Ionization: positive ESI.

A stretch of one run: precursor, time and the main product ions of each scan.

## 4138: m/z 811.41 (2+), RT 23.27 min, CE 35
308.21 3
456.24 2
666.08 16
666.90 6
680.15 67
680.88 12
681.60 3
722.64 17
723.52 3
728.39 4
736.34 56
737.01 100
737.91 4
787.81 7
788.51 20
793.19 8
794.05 9
802.03 5
994.50 4
995.46 3
1065.47 9
1066.46 6
1164.59 17
1165.59 17
1166.62 6
1221.59 7
1222.56 7
1223.54 3

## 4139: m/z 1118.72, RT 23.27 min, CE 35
507.33 12
826.26 9
893.43 19
956.31 5
1081.72 100

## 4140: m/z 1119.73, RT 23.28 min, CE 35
405.04 17
957.11 11
962.59 14
1063.13 22
1100.61 100

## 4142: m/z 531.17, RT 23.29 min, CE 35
175.11 16
207.16 100
225.18 2
291.17 3
351.05 37
369.05 100

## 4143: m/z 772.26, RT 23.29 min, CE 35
225.05 3
332.97 5
350.88 27
366.69 6
368.94 42
441.29 3
530.87 100
697.94 3
707.92 6
729.72 7
754.34 3

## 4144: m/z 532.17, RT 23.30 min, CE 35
175.07 10
176.18 5
207.15 92
208.21 58
292.16 2
350.99 11
352.12 33
368.99 36
370.03 100

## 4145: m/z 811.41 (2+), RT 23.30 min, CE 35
308.26 4
665.79 7
666.52 9
680.10 52
681.00 11
722.74 11
723.52 3
727.65 3
728.61 3
736.63 100
737.49 22
788.11 15
788.83 5
793.22 8
794.11 5
801.81 4
994.48 3
995.50 2
1065.52 7
1066.53 5
1164.52 15
1165.55 14
1166.56 3
1221.59 5
1222.61 7

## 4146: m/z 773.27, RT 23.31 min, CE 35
249.06 7
352.17 5
369.00 31
370.15 43
448.14 4
504.06 22
520.17 10
522.03 23
531.07 52
531.81 28
537.41 100
543.02 12
611.63 15
629.03 17
652.03 11
653.38 5
675.08 15
729.32 15
736.77 4
755.24 24

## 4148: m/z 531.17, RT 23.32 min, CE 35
175.01 15
207.06 96
291.12 3
351.07 32
369.01 100

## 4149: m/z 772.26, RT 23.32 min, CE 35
219.22 2
235.27 3
336.69 3
341.09 3
347.02 3
351.18 26
368.91 55
448.27 3
510.39 3
530.95 100
726.28 4
731.14 6
754.32 4

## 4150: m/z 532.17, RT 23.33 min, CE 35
175.11 12
176.12 5
207.14 87
208.14 58
292.17 2
351.04 14
352.16 44
369.14 60
370.04 100

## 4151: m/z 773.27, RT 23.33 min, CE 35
246.24 5
337.52 26
350.97 21
351.95 21
356.06 13
370.11 50
432.14 13
461.35 29
475.42 13
530.75 26
532.05 100
601.95 58
610.25 14
617.09 23
620.83 18
631.48 12
688.47 37
738.75 49
742.20 9
754.72 6
757.53 37

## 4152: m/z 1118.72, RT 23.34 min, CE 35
722.23 26
1062.52 81
1086.44 100

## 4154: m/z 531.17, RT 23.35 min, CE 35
175.14 15
207.16 95
225.04 2
291.14 3
351.14 33
368.98 100

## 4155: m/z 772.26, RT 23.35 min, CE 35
254.17 5
347.13 2
351.23 7
369.02 49
429.01 4
445.42 5
531.00 100
547.21 3
550.01 7
559.35 4
596.79 8
610.39 12
622.11 4
642.09 6
655.19 24
658.25 7
681.46 3
716.21 3
739.19 6
753.65 7

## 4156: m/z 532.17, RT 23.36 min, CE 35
175.11 9
176.16 5
207.11 83
208.10 61
292.11 4
351.12 15
352.16 34
368.99 40
370.02 100

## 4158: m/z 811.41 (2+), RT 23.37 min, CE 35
308.18 3
456.21 2
666.24 16
667.03 3
680.18 50
680.99 13
722.69 13
723.59 5
728.07 5
736.70 100
737.45 22
788.19 21
789.00 7
793.56 11
802.06 5
995.47 4
1065.50 6
1066.48 6
1164.56 13
1165.61 15
1166.32 3
1221.55 6
1222.49 5
1359.68 3

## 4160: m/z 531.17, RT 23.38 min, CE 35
175.12 14
207.15 92
290.96 3
351.03 31
369.02 100

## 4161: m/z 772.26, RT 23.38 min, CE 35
243.20 7
336.35 4
351.03 5
369.00 28
423.08 3
437.37 3
444.09 3
458.49 7
530.96 100
537.13 3
588.83 4
609.99 17
618.45 13
621.61 6
645.94 3
653.34 4
658.39 7
738.05 19
753.63 6
755.14 4

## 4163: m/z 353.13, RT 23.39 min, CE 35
129.07 2
308.06 3
336.03 100

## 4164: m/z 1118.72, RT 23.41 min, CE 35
422.19 31
570.36 29
647.01 27
666.34 28
883.54 71
923.98 24
1005.68 100
1029.39 21
1100.39 16

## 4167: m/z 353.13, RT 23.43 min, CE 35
129.17 4
308.05 2
336.04 100

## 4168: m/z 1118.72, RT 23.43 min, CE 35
908.08 37
915.22 24
971.12 100
988.96 23
1005.63 24
1072.92 20
1079.26 100
1084.89 25

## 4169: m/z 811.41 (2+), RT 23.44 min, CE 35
308.20 4
666.14 12
666.94 3
680.11 45
681.09 9
722.64 14
723.56 3
727.83 6
728.50 2
736.57 100
737.48 17
788.15 17
788.90 5
793.53 9
802.04 5
994.38 4
995.47 2
1065.48 8
1066.44 4
1164.52 16
1165.55 12
1166.57 3
1221.61 8
1222.59 3

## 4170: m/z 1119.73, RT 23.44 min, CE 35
677.22 45
826.06 52
831.10 20
896.52 20
1066.63 100
1071.23 14
1088.51 32

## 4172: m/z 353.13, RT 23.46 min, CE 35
129.16 12
147.16 3
307.85 7
335.36 14
336.12 100

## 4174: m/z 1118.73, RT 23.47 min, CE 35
463.39 48
499.71 12
505.24 14
515.07 17
598.41 36
665.43 32
781.60 27
956.34 21
990.54 47
1019.84 94
1066.32 83
1075.59 41
1087.10 100

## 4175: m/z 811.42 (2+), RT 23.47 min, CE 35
439.20 2
666.23 12
666.92 2
680.21 55
680.95 14
722.68 12
723.53 6
728.38 3
736.69 100
737.47 22
788.41 28
789.50 2
793.26 7
794.11 7
802.39 2
994.37 2
995.56 3
1065.49 5
1066.49 7
1067.60 2
1164.53 8
1165.53 16
1166.54 6
1221.59 5
1222.60 8

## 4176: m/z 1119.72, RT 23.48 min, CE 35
855.24 100
920.45 71
1097.52 84
1100.56 47

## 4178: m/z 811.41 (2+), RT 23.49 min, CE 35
308.21 4
456.21 3
666.15 18
666.99 7
680.14 72
680.90 14
722.69 22
723.63 6
727.92 10
736.46 77
737.08 100
737.93 5
788.16 30
788.94 7
793.54 17
794.52 6
801.75 8
994.41 4
995.40 8
1065.40 10
1066.47 10
1067.60 3
1164.49 18
1165.47 22
1166.59 5
1221.65 7
1222.64 8
1223.57 3

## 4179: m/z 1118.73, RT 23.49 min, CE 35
332.32 45
485.99 28
535.42 28
893.83 100
897.29 31
979.12 84
980.32 29
1043.93 10
1066.90 48
1091.18 41

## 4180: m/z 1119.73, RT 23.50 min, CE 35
519.26 26
759.97 14
818.03 40
863.39 100
988.83 40
996.27 38
1075.35 82
1088.97 23
1091.33 21
1101.30 37

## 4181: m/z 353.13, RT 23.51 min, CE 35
115.23 2
129.07 39
129.95 3
147.05 4
155.27 5
163.19 4
206.83 4
288.60 4
289.23 3
307.22 8
308.01 30
334.27 7
335.36 30
336.09 100
337.21 2
338.14 3

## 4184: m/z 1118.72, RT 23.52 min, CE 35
667.48 16
729.65 28
732.25 85
785.63 100
957.12 7
1043.50 69
1082.62 59
1100.66 53

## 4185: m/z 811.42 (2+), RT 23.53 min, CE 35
308.33 3
439.39 2
666.15 12
666.94 3
679.52 2
680.18 54
681.01 12
722.79 14
723.66 3
727.70 4
728.49 3
736.64 100
737.57 29
788.26 20
789.02 6
792.82 3
793.63 8
802.21 4
994.43 3
995.49 3
1065.40 4
1066.46 6
1164.49 15
1165.58 14
1166.55 4
1221.57 7
1222.57 7
1223.69 3

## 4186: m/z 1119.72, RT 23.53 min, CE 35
374.60 23
417.28 21
855.20 24
1089.42 91
1101.34 60
1102.63 100

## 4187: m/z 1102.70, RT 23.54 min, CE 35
339.05 5
391.26 8
485.31 23
486.23 19
487.30 6
504.26 6
505.37 5
598.36 6
599.44 5
607.32 10
608.38 5
647.17 24
648.22 34
665.24 90
666.38 100
746.55 4
876.46 5
891.41 6
892.37 12
893.35 5
970.74 4
971.37 7
989.58 9
1043.57 5
1044.46 33
1074.45 5
1083.60 15
1084.65 53

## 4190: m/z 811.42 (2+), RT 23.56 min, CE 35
308.18 3
439.12 2
538.27 3
666.33 14
680.18 47
681.07 14
722.91 13
723.80 2
728.19 6
736.75 100
737.57 32
780.49 2
788.44 22
789.44 2
793.58 8
794.54 4
802.09 6
994.62 2
995.52 3
1065.54 5
1066.53 6
1164.54 7
1165.49 21
1166.57 5
1221.66 3
1222.57 8
1223.66 2

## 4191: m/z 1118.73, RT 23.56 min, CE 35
465.99 100
532.10 26
640.66 78
666.05 90
674.29 35
681.45 73
777.01 99

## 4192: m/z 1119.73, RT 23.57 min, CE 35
587.51 26
771.09 83
826.43 60
981.34 9
1083.31 32
1098.42 100
1100.04 20

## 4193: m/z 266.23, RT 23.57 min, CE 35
138.11 5
166.10 10
167.16 4
174.01 6
194.97 3
202.10 45
202.93 3
223.06 4
238.00 100
239.06 5
248.15 9
249.21 9
250.31 10
251.04 38

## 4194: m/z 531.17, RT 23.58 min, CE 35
175.11 14
207.12 100
291.12 3
351.08 48
369.04 97

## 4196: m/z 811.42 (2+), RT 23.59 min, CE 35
308.17 3
666.11 12
680.08 45
680.91 10
722.61 12
723.39 3
727.63 4
728.58 2
736.62 100
737.58 16
788.20 16
788.95 3
793.08 6
794.06 4
801.73 6
994.44 3
1065.52 8
1066.59 4
1164.48 14
1165.58 11
1166.57 3
1221.54 6
1222.66 5

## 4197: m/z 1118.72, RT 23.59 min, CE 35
372.19 100
476.34 70
665.44 61
666.39 23
667.49 84
1083.21 11

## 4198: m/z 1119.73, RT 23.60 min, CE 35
320.91 34
537.13 61
602.68 100
706.30 69
745.61 21
761.07 37
869.11 43
891.98 46
895.48 32
924.66 86
1101.96 30

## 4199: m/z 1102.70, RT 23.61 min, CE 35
339.24 6
372.21 3
485.32 25
486.27 23
504.29 5
505.28 3
536.20 3
598.23 4
599.29 4
607.26 10
608.24 6
647.24 23
648.25 22
665.30 100
666.36 68
745.49 4
875.46 4
891.43 8
892.50 11
893.42 7
970.52 3
971.49 3
989.36 3
1043.34 13
1044.41 22
1074.64 3
1083.63 16
1084.65 33

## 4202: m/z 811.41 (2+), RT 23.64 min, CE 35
308.21 2
666.12 11
666.92 3
679.75 18
680.47 30
722.40 7
723.14 10
727.64 4
728.56 3
736.63 100
737.45 22
788.18 16
788.94 4
793.43 8
794.44 2
801.72 5
994.38 3
995.47 3
1065.41 6
1066.52 5
1067.56 2
1164.51 15
1165.59 11
1166.60 5
1221.51 4
1222.59 5

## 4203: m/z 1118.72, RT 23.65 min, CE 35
544.42 33
666.97 49
689.68 33
960.78 35
970.86 77
989.44 65
1043.43 25
1075.77 100
1085.53 45
1101.34 42

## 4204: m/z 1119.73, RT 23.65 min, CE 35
761.14 17
914.94 36
1006.36 43
1070.38 100
1091.54 47

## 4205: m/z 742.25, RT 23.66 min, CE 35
339.37 16
364.21 19
432.41 23
499.19 25
500.99 100
579.47 18
592.22 12
600.40 12
608.84 10
625.52 15
636.56 35
678.89 24
694.49 77
710.13 25
715.55 11
723.49 70
724.57 16

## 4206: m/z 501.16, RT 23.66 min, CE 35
145.10 5
177.08 98
320.52 2
321.12 27
339.01 100
